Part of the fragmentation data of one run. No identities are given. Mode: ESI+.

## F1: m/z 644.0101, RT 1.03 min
#1 644.011   100
#2 641.020   18
#3 622.043   9
#4 603.033   11
#5 602.018   29
#6 588.057   10
#7 456.293   12
#8 436.494   11
#9 425.375   12
#10 393.480   9

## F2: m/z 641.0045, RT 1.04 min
#1 641.005   16
#2 603.022   34
#3 602.036   100
#4 539.991   16
#5 518.000   12
#6 476.076   28
#7 370.965   10
#8 350.086   15
#9 313.132   16
#10 148.076   9

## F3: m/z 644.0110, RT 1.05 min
#1 644.006   100
#2 617.979   12
#3 603.031   26
#4 602.019   47
#5 540.015   16
#6 519.997   13
#7 358.999   12
#8 311.986   12
#9 304.912   13
#10 287.949   13

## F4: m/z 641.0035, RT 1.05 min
#1 641.010   16
#2 622.027   11
#3 602.029   100
#4 562.005   17
#5 542.001   15
#6 518.110   11
#7 517.993   11
#8 432.061   12
#9 287.015   12
#10 207.023   14

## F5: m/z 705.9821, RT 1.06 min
#1 705.973   100
#2 703.936   14
#3 667.198   16
#4 645.026   15
#5 644.005   52
#6 620.975   14
#7 602.018   47
#8 582.018   55
#9 410.724   16
#10 378.794   15

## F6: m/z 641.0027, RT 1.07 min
#1 640.999   17
#2 602.024   100
#3 582.021   23
#4 562.000   13
#5 561.107   12
#6 418.941   11
#7 415.979   11
#8 247.168   15
#9 186.915   13
#10 125.997   12

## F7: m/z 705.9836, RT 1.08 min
#1 705.982   100
#2 645.026   17
#3 644.009   47
#4 622.041   25
#5 602.021   58
#6 601.937   14
#7 581.963   13
#8 541.004   13
#9 477.992   13
#10 331.022   12

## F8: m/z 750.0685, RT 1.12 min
#1 706.030   18
#2 705.979   25
#3 695.950   22
#4 651.034   16
#5 644.012   16
#6 622.033   46
#7 602.026   33
#8 324.065   16
#9 129.053   100
#10 107.055   21

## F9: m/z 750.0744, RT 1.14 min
#1 713.959   18
#2 709.919   12
#3 705.984   36
#4 695.962   15
#5 602.028   14
#6 553.026   15
#7 540.025   13
#8 509.888   14
#9 131.119   14
#10 129.051   100

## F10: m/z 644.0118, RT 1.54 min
#1 644.013   100
#2 620.987   20
#3 619.969   22
#4 603.032   13
#5 602.023   84
#6 562.011   17
#7 476.002   13
#8 310.000   22
#9 249.897   12
#10 144.003   16

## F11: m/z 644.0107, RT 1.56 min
#1 644.016   57
#2 639.979   24
#3 603.030   24
#4 602.025   100
#5 601.964   24
#6 579.937   13
#7 518.005   14
#8 455.992   15
#9 288.931   16
#10 230.932   15

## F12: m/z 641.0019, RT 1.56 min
#1 603.048   15
#2 602.031   100
#3 601.917   10
#4 542.007   10
#5 540.000   8
#6 455.982   12
#7 393.980   9
#8 319.990   10
#9 286.923   8
#10 207.985   11

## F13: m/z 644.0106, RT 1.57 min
#1 644.012   60
#2 639.978   17
#3 637.991   10
#4 609.257   10
#5 602.028   100
#6 501.992   10
#7 490.167   9
#8 455.999   15
#9 248.992   9
#10 229.955   11

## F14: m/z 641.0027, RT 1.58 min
#1 630.975   13
#2 603.045   26
#3 602.029   100
#4 582.018   17
#5 542.990   13
#6 538.018   13
#7 478.015   10
#8 319.813   13
#9 191.956   11
#10 190.846   12

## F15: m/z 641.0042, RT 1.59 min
#1 641.000   20
#2 603.045   18
#3 602.023   100
#4 582.025   11
#5 540.148   9
#6 521.407   11
#7 517.972   9
#8 455.998   16
#9 443.808   10
#10 394.943   7

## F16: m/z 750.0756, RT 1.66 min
#1 723.999   18
#2 705.978   67
#3 697.956   15
#4 649.987   14
#5 603.069   20
#6 602.034   24
#7 601.117   13
#8 526.070   17
#9 440.536   13
#10 129.051   100

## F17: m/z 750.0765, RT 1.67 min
#1 705.975   78
#2 695.963   26
#3 622.036   29
#4 602.027   50
#5 496.140   16
#6 448.902   22
#7 396.892   19
#8 129.092   23
#9 129.053   100
#10 125.062   17

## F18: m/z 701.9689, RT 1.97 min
#1 685.975   14
#2 644.000   100
#3 639.980   14
#4 622.039   23
#5 619.938   22
#6 602.022   30
#7 582.011   15
#8 526.893   15
#9 225.068   15
#10 221.093   17

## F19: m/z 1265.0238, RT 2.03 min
#1 986.871   8
#2 982.648   7
#3 809.641   15
#4 769.843   13
#5 645.010   17
#6 644.012   100
#7 607.016   11
#8 577.491   12
#9 440.961   12
#10 237.115   11

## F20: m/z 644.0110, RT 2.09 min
#1 644.016   100
#2 602.022   53
#3 539.019   13
#4 404.028   13
#5 391.929   12
#6 336.955   14
#7 318.015   14
#8 290.926   14
#9 279.988   12
#10 195.067   17

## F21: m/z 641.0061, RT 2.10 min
#1 641.004   21
#2 624.177   12
#3 622.044   19
#4 604.032   17
#5 603.037   20
#6 602.018   100
#7 582.015   12
#8 558.029   26
#9 495.113   17
#10 429.488   16

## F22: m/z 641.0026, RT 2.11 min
#1 641.004   22
#2 622.024   8
#3 603.072   9
#4 603.027   12
#5 602.021   100
#6 601.950   8
#7 542.006   10
#8 540.010   9
#9 315.028   8
#10 310.996   9

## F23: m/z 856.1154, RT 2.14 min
#1 690.726   10
#2 644.013   100
#3 622.021   12
#4 484.828   10
#5 466.083   10
#6 443.000   12
#7 352.721   10
#8 253.063   10
#9 235.099   11
#10 213.000   11

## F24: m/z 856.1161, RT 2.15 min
#1 770.240   10
#2 645.016   17
#3 644.014   100
#4 546.919   10
#5 491.555   11
#6 350.202   11
#7 292.134   12
#8 254.106   15
#9 235.093   21
#10 233.071   16

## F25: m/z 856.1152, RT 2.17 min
#1 751.005   9
#2 645.016   18
#3 644.016   100
#4 642.127   10
#5 603.032   12
#6 540.242   9
#7 430.957   12
#8 410.978   9
#9 313.831   9
#10 240.916   9

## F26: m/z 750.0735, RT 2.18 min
#1 705.988   100
#2 685.971   25
#3 660.029   17
#4 659.961   17
#5 616.124   19
#6 603.822   19
#7 602.025   44
#8 384.187   21
#9 322.832   17
#10 129.054   79

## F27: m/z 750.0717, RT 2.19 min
#1 706.983   43
#2 705.960   42
#3 697.957   19
#4 695.939   13
#5 659.981   16
#6 644.008   16
#7 602.027   34
#8 582.037   19
#9 513.052   13
#10 129.051   100

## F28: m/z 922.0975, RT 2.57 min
#1 755.952   5
#2 650.830   5
#3 630.067   6
#4 416.905   6
#5 342.102   7
#6 307.087   5
#7 303.070   7
#8 302.073   24
#9 301.076   100
#10 269.135   6

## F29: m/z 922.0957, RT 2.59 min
#1 632.906   5
#2 609.551   6
#3 520.443   7
#4 488.435   6
#5 351.043   5
#6 330.104   7
#7 310.701   5
#8 302.083   16
#9 301.073   100
#10 140.903   5

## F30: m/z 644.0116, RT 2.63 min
#1 644.013   37
#2 641.494   9
#3 603.014   10
#4 602.025   100
#5 601.847   9
#6 582.013   26
#7 530.001   11
#8 311.963   11
#9 293.164   11
#10 228.963   10

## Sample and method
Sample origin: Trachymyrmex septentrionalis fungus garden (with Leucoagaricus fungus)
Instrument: maXis
Run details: health: healthy; method: UPLC C18 reversed phase, maXis Q-TOF, ESI positive; latitude and longitude as deposited: 40.89 N, 72.82 W; extract: dichloromethane-methanol 2:1; material: fungus garden; setting: New York (colony collection site)
Dataset: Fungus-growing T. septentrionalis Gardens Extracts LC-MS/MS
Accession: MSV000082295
